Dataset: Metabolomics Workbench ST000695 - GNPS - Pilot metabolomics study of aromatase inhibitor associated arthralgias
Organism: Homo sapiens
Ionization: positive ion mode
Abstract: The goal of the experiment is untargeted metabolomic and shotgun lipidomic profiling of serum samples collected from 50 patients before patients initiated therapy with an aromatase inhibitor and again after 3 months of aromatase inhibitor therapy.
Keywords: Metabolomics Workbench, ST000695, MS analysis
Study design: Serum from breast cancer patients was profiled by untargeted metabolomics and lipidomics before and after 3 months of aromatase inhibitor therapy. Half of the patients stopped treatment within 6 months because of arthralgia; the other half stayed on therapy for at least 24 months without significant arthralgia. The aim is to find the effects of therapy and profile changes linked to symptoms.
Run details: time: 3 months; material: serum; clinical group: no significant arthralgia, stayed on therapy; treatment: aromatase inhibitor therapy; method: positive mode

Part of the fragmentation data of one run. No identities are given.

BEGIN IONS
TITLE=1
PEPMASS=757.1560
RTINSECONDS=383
125.0019 3
184.0748 100
185.0797 11
575.5034 7
755.5092 7
END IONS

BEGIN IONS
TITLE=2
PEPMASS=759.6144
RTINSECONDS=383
86.0985 4
125.0005 9
184.0736 100
184.8505 3
184.9628 5
185.0762 35
496.3401 3
497.3421 4
576.5056 2
757.1369 18
END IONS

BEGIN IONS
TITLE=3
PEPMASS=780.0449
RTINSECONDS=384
184.0741 48
185.0768 5
758.5702 80
759.5740 100
760.5749 40
END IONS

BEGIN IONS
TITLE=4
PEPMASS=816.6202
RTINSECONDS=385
184.0739 14
758.5687 100
816.6170 19
END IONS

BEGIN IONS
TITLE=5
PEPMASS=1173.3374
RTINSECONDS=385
184.0734 11
745.4955 2
758.5675 58
759.5792 13
780.0452 3
780.5513 13
780.5889 3
781.5524 8
782.5690 100
783.5695 6
784.5740 3
804.5547 12
805.5478 10
806.5683 41
808.5682 3
829.5753 2
830.5631 9
1173.3398 21
END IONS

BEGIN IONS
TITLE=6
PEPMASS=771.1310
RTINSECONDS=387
124.9968 2
146.9820 2
184.0736 78
185.0753 6
196.0687 2
502.3224 3
575.5057 4
577.4960 2
579.5383 5
580.5406 7
581.5396 21
582.5250 2
597.4998 2
598.4832 3
599.4868 3
721.4780 4
722.4640 3
722.5001 3
723.4658 3
758.5684 100
759.5695 84
760.5793 22
761.5647 5
761.5976 2
766.5582 7
766.5864 5
END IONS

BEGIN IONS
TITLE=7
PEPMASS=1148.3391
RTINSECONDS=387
184.0720 7
597.4865 3
721.4774 6
758.5651 77
759.5645 5
780.5508 100
781.5845 3
1148.3370 42
END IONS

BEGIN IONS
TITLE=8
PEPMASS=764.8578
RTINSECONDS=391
124.9990 2
184.0730 26
385.2818 3
502.3278 2
579.5309 62
623.5027 100
758.5721 24
END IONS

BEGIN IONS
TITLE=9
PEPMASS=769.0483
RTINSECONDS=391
184.0730 64
185.0760 9
186.0770 4
579.5341 59
580.5262 3
625.5170 4
626.5257 8
627.5215 40
758.5673 36
759.5174 3
759.5699 95
760.5773 100
760.6165 2
761.5768 54
762.5811 21
766.0975 5
END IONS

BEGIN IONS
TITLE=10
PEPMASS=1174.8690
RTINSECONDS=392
184.0731 18
721.4740 3
746.5576 3
747.5784 4
758.5651 100
759.5699 48
760.5750 5
780.5405 9
780.5801 4
781.5556 9
782.5657 79
783.5710 38
784.5816 54
785.5861 21
786.5956 2
796.5869 3
806.5662 26
807.5615 15
808.5825 54
809.5865 28
830.5499 2
831.5652 2
832.5593 3
832.5833 3
833.5699 6
833.5983 3
1174.8561 25
END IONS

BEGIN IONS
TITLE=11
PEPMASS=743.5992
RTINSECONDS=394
184.0736 29
601.5173 6
602.5219 69
743.5954 100
END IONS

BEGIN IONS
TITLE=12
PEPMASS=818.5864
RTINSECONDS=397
125.0003 3
184.0734 99
185.0771 11
186.0798 3
635.4867 5
759.5776 16
760.5720 100
782.5760 3
784.5883 42
785.5894 33
806.5612 4
807.5659 3
808.5847 21
809.5861 33
810.5937 29
811.5929 14
815.9643 2
END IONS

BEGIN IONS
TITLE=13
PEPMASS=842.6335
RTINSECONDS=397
184.0741 11
784.5847 100
842.6384 16
END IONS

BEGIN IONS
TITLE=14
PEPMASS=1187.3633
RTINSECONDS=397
184.0731 11
758.5671 27
759.5659 11
760.5662 4
772.5845 17
780.5520 7
781.5434 3
782.5690 25
783.5819 3
784.5858 100
785.5555 3
785.5922 15
786.6021 3
796.5782 4
797.5781 6
798.5894 2
806.5650 59
807.5764 9
808.5826 66
809.5985 8
810.6006 3
830.5592 4
831.5630 3
831.5945 3
832.5788 5
834.5877 2
1187.3602 52
END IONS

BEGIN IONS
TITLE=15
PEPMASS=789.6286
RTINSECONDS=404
184.0734 64
185.0753 5
186.0768 5
606.4933 8
729.4764 3
730.4847 52
731.6066 100
771.6406 4
772.5800 6
784.5841 9
786.5899 3
END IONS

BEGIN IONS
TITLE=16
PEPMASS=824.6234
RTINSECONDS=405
184.0735 21
766.5735 100
824.6132 94
END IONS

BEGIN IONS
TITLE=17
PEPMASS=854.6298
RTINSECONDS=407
184.0737 13
796.5840 100
810.6003 4
854.6301 21
END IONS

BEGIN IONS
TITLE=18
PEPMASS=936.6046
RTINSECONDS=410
184.0738 10
742.5746 100
936.6025 27
END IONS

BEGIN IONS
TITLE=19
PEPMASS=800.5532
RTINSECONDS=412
184.0734 69
185.0756 9
186.0773 3
385.2741 30
416.2946 12
508.2766 3
659.5344 16
741.4703 7
742.5712 100
757.5033 2
760.5585 3
760.5867 11
761.5819 5
761.6458 3
772.5839 6
773.5848 3
773.6116 2
782.5572 3
784.5771 4
794.5917 5
END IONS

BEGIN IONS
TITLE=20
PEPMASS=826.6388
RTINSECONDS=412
184.0734 15
768.5856 100
826.6325 32
END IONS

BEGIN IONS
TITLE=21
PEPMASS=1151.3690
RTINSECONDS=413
184.0724 11
742.5825 4
744.5775 3
744.6140 4
745.5908 5
747.6108 5
757.6130 4
758.5665 5
760.5787 100
761.5871 17
762.5911 8
763.5973 8
779.6354 3
780.5592 4
781.5900 5
782.5664 90
783.5590 7
784.5713 7
792.5713 4
794.6067 6
1151.3550 66
END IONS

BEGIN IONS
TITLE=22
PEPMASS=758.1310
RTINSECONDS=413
125.0005 2
184.0732 100
739.6068 3
END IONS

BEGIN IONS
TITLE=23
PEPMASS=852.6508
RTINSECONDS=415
184.0722 11
794.6018 100
834.5965 3
852.6525 17
END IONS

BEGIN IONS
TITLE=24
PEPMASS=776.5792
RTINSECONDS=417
184.0737 9
361.2752 16
386.2744 3
387.2893 61
390.2771 26
416.2907 10
510.2962 4
635.5365 100
758.5543 2
END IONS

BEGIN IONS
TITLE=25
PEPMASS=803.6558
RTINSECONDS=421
125.0003 1
184.0738 37
387.2840 1
506.3599 3
524.3762 4
603.5289 2
745.6064 7
785.6351 1
785.6636 3
786.6006 46
787.5757 2
803.6564 100
END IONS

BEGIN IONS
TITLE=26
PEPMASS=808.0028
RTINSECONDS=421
184.0733 53
185.0762 4
786.5994 94
787.6021 100
788.6008 18
END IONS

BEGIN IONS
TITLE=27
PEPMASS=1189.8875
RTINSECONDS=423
184.0727 15
749.5239 4
749.6042 8
758.5828 8
760.5642 4
760.5946 9
761.5869 8
770.6028 22
771.5905 12
771.6116 6
772.5951 12
773.6003 5
782.5635 20
782.5859 5
783.5889 10
783.6256 9
786.5995 100
787.6013 56
788.6118 25
789.6100 10
806.5764 7
806.6162 4
808.5767 25
810.5992 49
811.6078 31
832.5828 6
833.5744 11
1189.8746 38
END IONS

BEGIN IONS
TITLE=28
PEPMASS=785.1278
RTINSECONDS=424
124.9994 3
184.0738 100
185.0763 6
760.5822 5
761.5881 2
782.5654 4
783.5712 5
END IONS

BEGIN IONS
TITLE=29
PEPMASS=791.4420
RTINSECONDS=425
184.0735 100
185.0756 42
186.0787 43
187.0799 18
188.0819 6
502.3374 6
603.5341 8
604.5253 5
650.5099 11
650.5575 5
732.4975 5
748.4910 8
760.5724 7
761.5943 8
772.5828 10
774.6063 5
776.6270 5
777.6138 14
778.6494 15
779.6303 5
786.5979 20
787.5796 11
787.5998 11
787.6305 5
788.5936 16
END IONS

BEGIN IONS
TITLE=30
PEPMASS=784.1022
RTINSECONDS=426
124.9998 2
184.0733 100
185.0763 5
765.6332 3
END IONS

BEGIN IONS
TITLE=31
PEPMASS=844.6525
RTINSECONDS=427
184.0735 10
786.5994 100
844.6522 16
END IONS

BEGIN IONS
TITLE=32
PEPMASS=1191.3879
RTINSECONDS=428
184.0737 7
786.5981 100
787.6011 12
788.6085 2
808.5799 8
809.5836 7
810.5967 51
811.6040 4
1191.3839 8
END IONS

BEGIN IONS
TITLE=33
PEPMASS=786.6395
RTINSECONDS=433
86.0982 4
125.0005 8
184.0734 100
184.9623 5
502.3281 2
524.3706 7
603.5319 3
784.0745 21
END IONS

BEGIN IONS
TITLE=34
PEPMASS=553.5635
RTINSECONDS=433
252.2684 6
253.2718 6
264.2687 70
265.2720 72
282.2788 10
283.2824 10
505.5152 6
517.5161 20
535.5263 100
END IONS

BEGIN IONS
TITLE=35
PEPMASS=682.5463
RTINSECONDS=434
119.0929 2
135.1228 2
145.1003 1
161.1293 2
171.1159 1
175.1535 2
183.1219 2
189.1620 3
203.1808 4
213.1627 3
223.1431 4
227.1777 2
243.2081 3
267.2165 1
287.2375 2
293.2314 3
311.2260 3
337.2717 36
339.2726 2
361.2730 22
383.2769 1
385.2568 1
385.2784 3
647.5026 48
665.5134 33
682.5375 100
END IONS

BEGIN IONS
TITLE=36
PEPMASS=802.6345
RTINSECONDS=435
184.0737 23
185.0770 1
385.2749 7
418.3068 3
661.5490 3
742.1996 1
742.5699 1
744.5856 60
774.5800 2
774.6080 5
796.6215 1
800.0414 2
802.6325 100
END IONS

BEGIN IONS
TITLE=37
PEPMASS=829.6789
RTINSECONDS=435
184.0730 22
185.0746 1
186.0768 1
463.3294 2
770.6102 1
771.5591 1
771.6142 11
811.5923 2
811.6664 2
812.6052 6
813.6125 1
818.6058 1
827.0425 1
829.6726 100
END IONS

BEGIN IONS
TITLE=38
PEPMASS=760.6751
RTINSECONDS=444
125.0000 3
184.0735 100
185.0766 23
742.6292 6
758.2003 4
END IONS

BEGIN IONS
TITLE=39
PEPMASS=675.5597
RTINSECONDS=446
59.0637 14
184.0731 13
259.1983 3
675.5598 100
END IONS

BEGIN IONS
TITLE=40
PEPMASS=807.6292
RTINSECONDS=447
184.0732 4
185.0765 1
624.5670 11
748.5601 21
762.5924 1
785.6556 1
786.6008 1
807.6306 100
END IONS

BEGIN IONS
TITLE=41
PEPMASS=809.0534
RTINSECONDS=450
146.9813 3
184.0737 100
624.5660 7
625.5196 5
625.5724 60
748.5596 8
749.5023 5
749.5609 87
762.5876 9
762.6168 3
763.5897 4
785.6327 4
787.6085 10
788.6131 85
789.5854 4
789.6135 17
790.6408 6
END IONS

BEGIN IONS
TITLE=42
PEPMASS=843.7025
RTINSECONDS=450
184.0732 17
785.6494 100
843.7021 12
END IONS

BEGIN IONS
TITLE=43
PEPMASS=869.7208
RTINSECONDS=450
184.0728 18
811.5938 11
811.6639 100
869.7128 13
END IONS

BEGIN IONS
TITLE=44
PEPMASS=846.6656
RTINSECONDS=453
184.0734 11
788.6130 100
846.6551 27
END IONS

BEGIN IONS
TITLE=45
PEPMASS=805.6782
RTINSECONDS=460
143.1185 1
184.0729 21
185.0800 1
622.4885 1
625.6329 1
664.5816 1
746.4615 1
746.5948 1
747.6053 8
774.6475 1
788.6096 1
789.6152 1
795.6426 2
796.6190 1
805.6722 100
END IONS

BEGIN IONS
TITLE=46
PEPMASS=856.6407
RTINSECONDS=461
184.0740 11
796.6312 4
796.6550 1
797.5104 1
797.5988 1
797.6249 2
798.6296 41
856.6396 100
END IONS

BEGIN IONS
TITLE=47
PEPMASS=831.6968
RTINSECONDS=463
184.0735 28
773.6435 62
831.6904 100
END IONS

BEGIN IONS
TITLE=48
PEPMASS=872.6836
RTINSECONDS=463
184.0733 10
814.6277 100
END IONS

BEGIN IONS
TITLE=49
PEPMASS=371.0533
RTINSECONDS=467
59.0630 9
116.9689 36
134.9810 5
159.0231 2
184.8539 4
195.0357 76
237.0931 6
268.2619 10
268.9463 3
268.9597 2
292.9902 2
293.0060 3
295.0034 4
310.9748 2
310.9973 7
329.0114 20
353.0438 5
371.0576 100
END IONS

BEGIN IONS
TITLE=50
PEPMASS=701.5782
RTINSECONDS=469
59.0630 12
184.0769 11
195.0365 3
604.4660 2
666.5673 1
684.4136 1
701.5744 100
END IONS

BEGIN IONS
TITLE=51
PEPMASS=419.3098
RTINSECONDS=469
71.0875 2
81.0682 3
127.1502 6
149.0209 14
162.9498 7
241.8862 2
262.2556 4
275.1720 8
314.9859 5
410.3044 10
419.3123 100
END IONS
